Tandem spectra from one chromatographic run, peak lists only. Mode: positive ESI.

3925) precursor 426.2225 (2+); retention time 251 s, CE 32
-----
84.045[113]
84.081[205]
86.097[550]
87.056[155]
101.071[97]
110.071[430]
129.102[403]
132.102[194]
176.082[234]
187.107[77]
201.124[94]
212.097[78]
221.103[652]
229.119[117]
249.098[724]
352.163[131]
360.678[122]
361.169[204]
369.680[151]
374.242[78]
377.158[277]
403.712[137]
417.214[111]
417.708[226]
418.208[70]
426.221[1000]
475.290[77]
478.201[86]
-----

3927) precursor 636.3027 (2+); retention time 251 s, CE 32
-----
102.056[36]
110.071[319]
125.072[44]
129.067[51]
129.102[54]
136.077[46]
138.176[36]
156.078[62]
171.078[48]
173.092[56]
176.440[30]
406.492[40]
481.326[117]
489.247[57]
497.737[44]
530.773[56]
545.777[158]
546.281[86]
557.795[50]
598.772[55]
599.300[173]
599.809[63]
605.302[43]
613.774[240]
614.306[1000]
614.803[527]
622.312[125]
636.299[661]
-----

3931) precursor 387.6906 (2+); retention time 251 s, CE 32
-----
70.065[433]
72.081[206]
77.018[144]
84.045[1000]
86.097[700]
90.055[314]
102.055[510]
110.072[344]
121.029[146]
130.050[268]
132.101[197]
133.046[180]
276.074[262]
302.792[170]
313.162[155]
322.164[357]
322.658[237]
323.187[309]
331.164[835]
331.671[292]
378.705[594]
379.201[446]
498.999[188]
-----

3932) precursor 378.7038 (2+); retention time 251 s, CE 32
-----
70.065[141]
84.045[277]
84.081[38]
86.096[193]
102.055[172]
112.087[63]
114.067[139]
115.086[44]
166.098[165]
193.119[52]
249.660[71]
257.641[50]
288.207[41]
300.185[56]
312.700[43]
313.156[459]
313.652[111]
314.182[93]
322.160[306]
322.665[70]
340.173[100]
348.695[242]
357.207[273]
369.698[753]
370.195[276]
378.704[1000]
385.237[41]
451.200[36]
-----

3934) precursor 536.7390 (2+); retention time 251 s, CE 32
-----
84.045[265]
84.081[95]
101.071[255]
110.072[405]
129.066[55]
129.103[130]
136.076[134]
155.082[212]
167.092[94]
183.077[161]
195.088[146]
200.103[77]
241.081[110]
258.107[63]
266.162[70]
276.156[149]
311.135[245]
323.180[54]
358.154[57]
437.193[50]
440.178[80]
441.184[47]
470.239[122]
486.244[46]
527.735[76]
528.224[71]
536.738[1000]
633.301[109]
-----

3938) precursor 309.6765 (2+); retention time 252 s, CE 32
-----
74.060[91]
84.044[380]
84.081[383]
86.097[658]
101.071[94]
102.055[168]
129.102[1000]
132.102[242]
140.071[241]
167.081[58]
184.108[130]
185.092[132]
194.093[70]
212.102[107]
213.086[65]
222.124[51]
240.134[266]
258.146[61]
260.197[185]
283.153[55]
291.664[51]
292.163[87]
292.656[51]
300.671[610]
301.171[178]
341.147[57]
371.226[110]
487.248[66]
-----

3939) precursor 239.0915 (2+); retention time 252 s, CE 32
-----
72.045[55]
90.055[561]
98.024[58]
116.035[58]
124.075[47]
128.002[307]
131.119[42]
146.013[168]
155.997[58]
184.098[205]
200.060[219]
202.108[357]
209.067[49]
210.046[60]
211.027[51]
218.069[216]
220.118[730]
221.122[50]
224.968[75]
225.043[499]
227.025[143]
228.055[90]
241.040[243]
258.066[641]
259.063[79]
276.006[49]
276.076[1000]
277.081[90]
-----

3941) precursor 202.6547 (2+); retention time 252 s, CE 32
-----
58.065[76]
69.070[103]
72.044[141]
73.028[137]
84.081[98]
85.076[139]
86.096[80]
95.049[99]
98.024[342]
100.039[154]
112.112[1000]
113.059[84]
116.034[371]
120.081[108]
124.076[370]
129.139[892]
142.087[438]
146.097[439]
156.102[94]
160.097[236]
174.112[96]
184.097[666]
185.101[72]
189.001[96]
192.102[717]
193.105[70]
194.143[99]
347.242[66]
-----

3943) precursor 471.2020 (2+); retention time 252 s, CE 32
-----
70.065[141]
72.081[47]
84.044[83]
105.066[237]
110.071[1000]
120.081[63]
129.102[128]
181.060[83]
213.124[113]
216.098[188]
235.118[53]
369.680[49]
378.687[112]
379.190[48]
382.689[72]
396.687[109]
397.196[56]
405.693[72]
440.198[124]
440.703[63]
449.207[719]
449.708[282]
454.212[51]
477.731[171]
486.267[52]
526.258[157]
599.795[177]
655.309[140]
-----

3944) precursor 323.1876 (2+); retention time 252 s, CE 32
-----
70.065[101]
71.049[27]
84.045[80]
86.096[107]
90.055[93]
102.054[41]
112.087[63]
115.086[72]
175.118[60]
209.091[27]
218.868[38]
248.641[32]
257.157[35]
257.641[107]
258.138[51]
258.666[35]
258.862[25]
266.646[403]
267.147[114]
271.177[27]
284.657[26]
288.202[51]
305.176[35]
314.183[206]
314.679[73]
323.187[1000]
443.238[27]
557.307[27]
-----

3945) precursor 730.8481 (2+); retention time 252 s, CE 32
-----
102.055[12]
110.071[92]
136.076[66]
140.071[9]
182.693[9]
190.083[10]
203.102[24]
221.092[10]
231.099[10]
273.136[11]
301.129[13]
439.235[14]
453.236[13]
551.283[39]
551.783[11]
615.804[51]
616.308[13]
636.315[11]
655.326[12]
708.836[28]
709.326[17]
721.860[14]
722.335[48]
722.816[19]
730.851[1000]
740.405[10]
768.396[10]
905.441[15]
-----

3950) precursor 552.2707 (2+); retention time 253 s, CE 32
-----
84.044[611]
84.081[460]
86.097[534]
101.071[371]
102.055[297]
110.071[551]
129.103[725]
130.050[706]
147.077[1000]
181.062[198]
199.072[272]
216.099[177]
217.082[185]
226.082[308]
234.110[603]
240.137[217]
336.166[269]
337.152[459]
354.179[196]
355.161[193]
513.906[589]
514.236[348]
552.271[510]
704.347[281]
721.829[243]
770.359[372]
770.857[209]
860.436[180]
-----

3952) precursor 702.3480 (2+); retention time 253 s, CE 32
-----
110.071[85]
129.102[87]
187.070[54]
211.536[40]
221.842[37]
371.801[37]
576.292[45]
691.331[76]
702.351[1000]
947.477[74]
-----

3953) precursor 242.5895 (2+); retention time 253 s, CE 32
-----
60.522[222]
60.527[133]
81.748[119]
84.960[126]
112.037[999]
151.985[108]
153.052[898]
183.912[804]
197.592[207]
206.599[227]
224.090[1000]
227.939[199]
242.590[311]
246.626[109]
-----

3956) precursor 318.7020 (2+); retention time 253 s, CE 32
-----
84.081[363]
85.065[24]
110.072[137]
130.086[74]
156.076[91]
222.149[23]
255.180[33]
256.188[76]
256.688[27]
264.183[114]
264.682[52]
265.191[79]
273.189[84]
277.689[28]
278.182[90]
286.692[45]
287.186[304]
287.686[75]
295.699[55]
296.193[93]
296.695[35]
309.697[104]
310.200[24]
318.702[1000]
334.239[86]
352.249[116]
481.328[76]
507.319[35]
-----

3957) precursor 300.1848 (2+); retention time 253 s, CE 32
-----
60.056[25]
70.065[94]
71.049[24]
82.065[26]
84.044[50]
86.097[122]
110.059[27]
112.087[64]
115.086[27]
128.071[36]
166.114[98]
175.119[51]
222.120[41]
222.657[148]
234.638[32]
238.654[27]
243.643[542]
244.144[129]
248.646[29]
261.656[41]
269.118[36]
270.662[33]
278.661[35]
282.051[70]
288.204[35]
291.670[66]
300.185[1000]
302.061[60]
-----

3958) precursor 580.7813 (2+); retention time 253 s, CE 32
-----
84.044[331]
84.081[205]
87.055[172]
101.071[187]
102.055[190]
129.102[327]
130.050[670]
141.066[274]
147.077[1000]
159.076[342]
172.072[206]
187.072[328]
199.071[118]
213.123[93]
216.098[99]
217.082[249]
226.119[139]
234.108[816]
239.150[138]
240.134[160]
271.140[126]
337.150[111]
355.161[118]
412.184[124]
576.298[101]
704.357[178]
927.455[183]
1014.488[100]
-----

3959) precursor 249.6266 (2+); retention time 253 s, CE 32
-----
62.265[155]
62.272[152]
98.060[97]
110.071[753]
130.065[165]
132.081[906]
144.081[652]
159.092[597]
166.060[124]
170.060[752]
189.020[351]
189.600[1000]
190.100[162]
203.598[338]
207.031[401]
213.098[410]
220.109[133]
223.083[144]
232.074[127]
234.952[164]
235.120[376]
237.134[262]
241.113[935]
241.614[185]
247.120[155]
263.117[94]
312.167[227]
350.149[208]
-----

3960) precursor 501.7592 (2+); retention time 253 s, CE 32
-----
70.065[48]
84.044[67]
84.081[26]
86.096[26]
102.055[56]
110.071[349]
112.087[34]
115.087[27]
136.076[90]
156.076[34]
319.137[29]
351.698[71]
372.719[57]
379.704[29]
388.715[41]
397.225[39]
402.714[36]
411.224[84]
411.721[49]
420.229[98]
420.729[28]
437.238[64]
484.241[26]
492.760[50]
493.249[90]
493.749[47]
501.759[1000]
740.310[30]
-----

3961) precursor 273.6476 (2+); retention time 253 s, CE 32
-----
70.065[206]
84.044[1000]
85.029[105]
86.096[741]
102.055[141]
112.087[169]
115.087[98]
132.102[122]
175.119[78]
195.077[69]
199.095[118]
213.089[60]
232.634[159]
241.083[52]
255.638[206]
256.139[53]
258.901[75]
264.643[87]
268.142[57]
286.152[164]
288.203[252]
304.161[100]
369.187[76]
379.170[64]
397.183[534]
398.184[94]
399.235[206]
417.243[124]
-----

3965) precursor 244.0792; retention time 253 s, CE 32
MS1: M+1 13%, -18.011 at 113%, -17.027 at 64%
-----
72.089[18]
84.043[20]
85.028[152]
181.914[23]
183.908[24]
185.080[38]
185.908[46]
198.111[29]
203.919[22]
218.871[20]
226.066[118]
229.926[43]
230.000[39]
244.076[1000]
-----

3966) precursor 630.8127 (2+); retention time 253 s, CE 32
-----
101.071[57]
110.072[33]
129.102[141]
175.119[94]
226.119[33]
227.065[25]
239.151[37]
240.136[44]
284.085[27]
337.154[35]
355.163[111]
373.176[32]
390.207[57]
421.729[34]
422.227[36]
489.278[125]
508.776[126]
509.282[50]
566.300[41]
604.301[121]
605.314[29]
621.808[316]
622.312[195]
630.815[1000]
732.406[98]
843.439[34]
860.462[66]
861.448[31]
-----

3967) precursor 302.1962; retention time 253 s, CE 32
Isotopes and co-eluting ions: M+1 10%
-----
84.045[320]
84.081[336]
102.092[1000]
123.119[307]
284.049[386]
302.194[904]
-----

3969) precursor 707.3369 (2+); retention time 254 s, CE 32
-----
105.066[303]
110.071[1000]
127.087[198]
129.103[294]
130.085[123]
141.102[218]
147.112[147]
166.061[111]
169.097[194]
186.124[907]
207.123[93]
214.118[444]
216.098[544]
229.116[134]
234.144[143]
235.120[161]
239.152[106]
319.138[112]
321.178[187]
477.729[93]
526.254[214]
616.799[125]
698.351[359]
698.837[166]
955.468[177]
1051.490[168]
1100.543[109]
1199.588[158]
-----

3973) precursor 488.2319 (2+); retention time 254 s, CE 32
-----
72.081[1000]
84.045[392]
84.081[267]
87.055[167]
88.039[160]
101.071[209]
102.055[253]
106.050[628]
110.072[414]
129.102[590]
136.075[265]
181.060[148]
199.071[127]
226.119[115]
227.066[271]
239.151[137]
240.134[160]
337.150[343]
355.162[388]
448.237[144]
463.217[170]
482.219[228]
482.559[147]
572.289[106]
576.294[135]
636.797[175]
754.341[231]
772.351[127]
-----

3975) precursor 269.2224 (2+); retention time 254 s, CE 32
-----
58.065[217]
84.081[228]
98.097[57]
112.112[302]
165.133[55]
167.130[34]
174.139[48]
195.661[38]
207.136[38]
214.170[74]
223.177[52]
242.699[71]
251.704[290]
252.206[73]
260.214[85]
260.709[964]
261.211[244]
269.222[1000]
301.215[34]
319.227[35]
391.296[78]
392.278[49]
409.306[213]
410.311[38]
480.381[83]
-----

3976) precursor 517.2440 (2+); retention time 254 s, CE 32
-----
72.081[1000]
84.044[310]
84.081[249]
96.045[123]
101.071[203]
102.055[420]
106.050[594]
124.039[212]
129.102[547]
141.066[747]
159.076[987]
187.072[615]
187.108[117]
226.119[195]
239.150[208]
240.134[235]
244.129[156]
272.124[145]
355.161[223]
424.212[135]
448.239[149]
450.725[438]
451.227[153]
576.296[135]
643.302[176]
742.373[129]
829.368[158]
847.419[222]
-----

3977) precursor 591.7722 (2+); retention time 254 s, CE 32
-----
84.044[43]
87.056[27]
101.071[26]
102.055[28]
110.071[34]
129.102[30]
130.050[98]
141.066[65]
147.076[95]
159.077[75]
187.072[49]
199.072[21]
217.083[23]
234.108[45]
256.091[43]
355.158[50]
394.171[20]
470.189[21]
498.740[51]
499.240[27]
582.769[24]
583.261[37]
583.754[19]
591.773[1000]
726.342[40]
850.375[43]
882.426[21]
996.477[21]
-----

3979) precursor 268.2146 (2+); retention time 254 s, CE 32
-----
58.065[291]
70.065[46]
84.081[326]
98.096[55]
112.112[465]
129.139[49]
135.103[40]
165.136[38]
173.133[38]
205.121[48]
213.161[165]
222.115[48]
222.167[86]
242.697[51]
250.697[287]
251.195[105]
251.702[110]
253.879[99]
259.208[98]
259.702[1000]
260.203[318]
260.709[368]
268.214[985]
317.211[51]
389.282[93]
407.291[217]
409.305[47]
478.363[101]
-----

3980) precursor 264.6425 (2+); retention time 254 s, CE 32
-----
67.840[73]
70.066[265]
84.045[1000]
86.097[701]
102.055[256]
112.087[194]
115.087[110]
134.019[134]
158.997[95]
170.997[103]
175.118[79]
195.079[91]
220.997[130]
232.637[117]
246.073[120]
283.031[152]
286.154[162]
288.203[144]
304.157[114]
379.175[79]
397.188[434]
399.235[150]
417.252[96]
496.066[82]
-----

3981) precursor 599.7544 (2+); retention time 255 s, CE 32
-----
84.044[49]
84.081[101]
102.055[36]
110.071[220]
129.103[131]
130.087[31]
147.113[30]
201.123[55]
229.118[39]
321.179[34]
376.159[35]
426.224[54]
433.669[49]
440.218[37]
477.733[41]
486.262[78]
506.724[37]
518.230[39]
526.725[30]
527.235[32]
535.727[64]
536.237[44]
582.249[35]
590.753[51]
591.261[172]
591.745[45]
599.757[1000]
742.357[46]
-----

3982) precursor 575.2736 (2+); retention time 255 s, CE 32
-----
84.045[735]
84.081[348]
88.040[199]
101.071[686]
106.050[486]
110.071[213]
129.102[536]
157.062[193]
173.055[254]
175.072[382]
193.082[1000]
216.098[420]
226.118[200]
239.151[181]
240.136[240]
244.129[310]
272.124[543]
303.129[214]
400.184[156]
470.227[203]
522.754[216]
557.271[201]
566.265[176]
643.314[200]
742.373[361]
811.391[160]
829.404[193]
957.470[223]
-----

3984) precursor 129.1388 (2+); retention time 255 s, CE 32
-----
56.050[37]
57.034[41]
58.066[33]
68.997[31]
82.065[33]
83.049[50]
83.069[69]
84.044[1000]
84.081[422]
84.960[51]
96.938[72]
97.005[44]
101.059[35]
112.112[474]
113.019[87]
115.015[476]
127.035[80]
129.139[312]
132.959[34]
133.025[44]
215.776[36]
-----

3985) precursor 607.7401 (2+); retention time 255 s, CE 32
-----
84.044[195]
84.080[134]
97.723[87]
101.071[91]
102.056[72]
110.072[310]
129.102[205]
130.050[257]
141.065[101]
147.077[277]
187.072[95]
234.108[181]
534.701[109]
541.221[177]
541.718[98]
556.220[448]
556.729[211]
557.227[131]
590.243[86]
598.735[126]
599.242[92]
607.748[1000]
-----

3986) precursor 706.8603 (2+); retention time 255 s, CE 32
-----
110.071[112]
127.087[33]
129.102[39]
130.087[28]
141.102[45]
147.113[28]
169.097[37]
186.124[204]
201.124[16]
214.119[91]
216.097[16]
225.099[13]
229.120[15]
234.147[33]
239.151[13]
313.189[21]
321.179[29]
486.262[14]
697.865[57]
698.344[60]
698.846[16]
706.863[1000]
927.500[15]
955.471[34]
971.499[16]
1082.499[14]
1100.522[20]
1199.595[31]
-----

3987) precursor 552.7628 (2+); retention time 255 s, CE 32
-----
84.044[310]
84.081[249]
101.071[412]
110.071[137]
129.102[1000]
130.050[140]
130.105[67]
136.076[76]
147.077[238]
157.097[160]
216.100[72]
217.084[62]
222.124[78]
234.107[146]
239.151[148]
240.135[191]
285.158[71]
337.152[72]
355.165[143]
465.244[132]
465.744[132]
474.244[88]
477.243[142]
543.780[70]
576.309[196]
691.340[275]
692.342[80]
819.442[142]
-----

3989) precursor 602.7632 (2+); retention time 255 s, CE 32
-----
84.044[89]
84.081[105]
101.072[85]
110.072[199]
129.102[64]
136.075[65]
201.123[67]
241.082[56]
302.807[73]
355.162[115]
575.735[130]
576.243[66]
602.764[1000]
692.137[55]
850.391[71]
-----

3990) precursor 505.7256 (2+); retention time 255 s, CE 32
-----
70.065[193]
72.081[101]
84.045[195]
84.081[172]
86.097[85]
91.055[57]
101.071[122]
102.055[55]
105.066[64]
110.072[287]
119.050[74]
129.102[402]
136.076[1000]
187.075[60]
193.099[65]
221.093[128]
239.153[72]
240.135[75]
262.141[79]
337.146[55]
373.168[58]
496.721[63]
497.218[82]
497.729[51]
546.278[55]
661.316[78]
790.380[50]
847.365[62]
-----

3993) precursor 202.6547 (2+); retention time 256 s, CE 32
-----
58.065[45]
72.081[31]
84.081[61]
84.960[47]
85.076[65]
112.112[708]
129.139[1000]
138.055[37]
146.096[151]
156.102[44]
170.989[76]
185.007[72]
189.001[204]
192.102[206]
-----

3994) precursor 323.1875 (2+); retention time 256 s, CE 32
-----
72.081[295]
72.925[264]
73.807[239]
86.096[258]
89.493[236]
119.508[238]
129.103[367]
141.926[245]
208.887[247]
216.888[213]
218.867[1000]
230.865[272]
240.750[245]
258.860[387]
308.899[590]
-----

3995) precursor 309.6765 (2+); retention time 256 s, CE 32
-----
84.081[576]
86.096[245]
118.145[211]
128.070[253]
129.103[352]
130.050[531]
130.086[241]
136.076[1000]
147.076[894]
195.081[222]
218.868[552]
265.121[271]
279.146[359]
291.152[341]
302.782[340]
541.284[249]
-----

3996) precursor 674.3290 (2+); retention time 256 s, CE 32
-----
101.071[62]
129.102[147]
181.062[30]
199.071[33]
216.098[28]
226.119[30]
227.066[118]
239.150[39]
240.134[44]
256.092[31]
284.087[30]
302.097[50]
337.151[63]
355.163[98]
373.175[34]
390.211[24]
465.242[27]
465.736[24]
477.242[64]
552.294[91]
552.796[37]
576.311[97]
665.324[193]
665.824[107]
674.329[1000]
691.338[100]
819.433[73]
947.494[58]
-----

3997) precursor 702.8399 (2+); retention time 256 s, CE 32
-----
101.071[26]
102.055[18]
129.102[71]
141.066[36]
159.077[50]
187.072[55]
213.124[24]
226.119[18]
239.150[25]
240.134[28]
241.118[17]
302.096[17]
355.165[29]
359.119[20]
412.181[17]
430.192[26]
477.241[43]
552.294[47]
576.310[72]
609.809[19]
691.337[69]
693.831[18]
694.329[21]
702.842[1000]
819.433[54]
930.468[16]
947.494[61]
948.483[17]
-----

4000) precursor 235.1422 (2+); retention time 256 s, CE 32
-----
55.055[96]
72.081[930]
84.044[50]
86.096[68]
95.060[30]
110.072[320]
112.991[66]
128.107[36]
130.980[186]
131.000[40]
148.989[72]
156.077[1000]
157.079[41]
187.145[164]
206.994[34]
207.033[171]
220.980[40]
269.160[46]
278.170[34]
370.208[128]
-----

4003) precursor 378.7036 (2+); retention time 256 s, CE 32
-----
70.029[59]
70.065[119]
72.081[223]
84.045[303]
84.081[121]
86.097[225]
88.039[71]
102.055[117]
110.071[104]
112.087[59]
129.102[286]
166.097[174]
175.119[71]
201.124[102]
249.662[115]
304.147[81]
305.180[78]
313.157[435]
313.657[150]
322.160[78]
337.151[64]
340.171[71]
355.164[89]
356.167[63]
369.699[1000]
370.199[384]
378.702[282]
390.207[63]
-----

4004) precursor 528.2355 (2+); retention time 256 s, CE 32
-----
84.044[436]
84.081[284]
101.071[726]
102.056[107]
110.071[347]
129.068[96]
129.102[1000]
139.087[111]
141.066[202]
157.099[239]
159.077[214]
187.074[131]
222.126[94]
226.120[188]
239.152[237]
240.134[305]
244.132[170]
257.161[174]
272.127[152]
285.158[190]
337.155[81]
355.160[290]
372.191[223]
400.186[133]
413.254[85]
435.211[154]
510.276[230]
519.242[116]
-----

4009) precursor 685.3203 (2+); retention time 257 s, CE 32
-----
101.071[14]
112.087[13]
129.102[26]
175.119[13]
324.164[11]
355.162[13]
451.229[13]
478.275[12]
519.770[36]
520.274[12]
550.260[20]
554.774[13]
563.285[140]
563.786[52]
576.310[34]
577.295[15]
611.796[11]
620.801[48]
621.298[22]
632.796[27]
633.296[22]
641.804[63]
642.305[30]
676.315[99]
676.812[67]
677.300[12]
685.321[1000]
794.330[25]
-----

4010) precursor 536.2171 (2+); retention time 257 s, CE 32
-----
80.800[122]
84.044[165]
84.081[614]
86.096[183]
98.096[236]
101.072[124]
102.055[161]
103.124[134]
110.071[452]
112.112[1000]
127.121[128]
129.102[373]
129.139[670]
145.101[150]
172.181[139]
187.110[150]
205.123[289]
376.658[188]
385.671[245]
407.289[506]
434.175[175]
443.174[144]
461.339[227]
462.338[158]
517.404[263]
527.213[133]
527.727[155]
536.221[984]
-----

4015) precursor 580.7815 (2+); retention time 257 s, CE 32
-----
84.044[456]
84.081[368]
101.071[251]
102.053[295]
107.618[204]
110.071[759]
129.102[545]
130.050[575]
141.067[297]
141.278[196]
146.804[217]
147.077[1000]
159.077[296]
187.073[339]
217.081[281]
228.221[197]
234.109[890]
240.138[266]
572.292[344]
576.277[277]
580.774[292]
-----

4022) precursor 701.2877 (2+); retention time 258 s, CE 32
-----
101.071[78]
112.087[66]
129.102[164]
226.122[80]
311.079[67]
337.151[123]
390.211[64]
477.247[144]
576.310[102]
579.255[138]
609.751[67]
627.767[81]
639.282[91]
639.771[116]
640.771[76]
641.268[68]
648.768[69]
649.276[117]
668.273[64]
670.284[108]
674.283[110]
674.778[61]
682.784[79]
683.280[544]
683.776[294]
691.822[127]
692.284[1000]
692.781[443]
-----

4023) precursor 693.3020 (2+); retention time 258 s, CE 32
-----
101.071[37]
110.072[48]
112.087[31]
129.102[72]
226.119[34]
337.155[30]
412.184[30]
477.227[32]
548.216[29]
571.273[70]
576.304[73]
610.771[32]
619.778[36]
628.785[89]
629.281[47]
631.775[44]
632.280[40]
640.784[52]
653.305[30]
669.292[32]
675.294[95]
675.795[64]
684.298[485]
684.797[241]
688.312[52]
691.333[33]
693.306[1000]
819.424[27]
-----

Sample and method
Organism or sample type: Homo sapiens
MS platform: Thermo Q Exactive HF-X Orbitrap
Birth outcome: Live birth
Material: seminal plasma
Clinical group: low semen quality
Sample: seminal quality: LSQ; chromatography: Reversed phase; Acquity UPLC HSS T3 C18 (100 x 2.1mm, 1.8um)
Title: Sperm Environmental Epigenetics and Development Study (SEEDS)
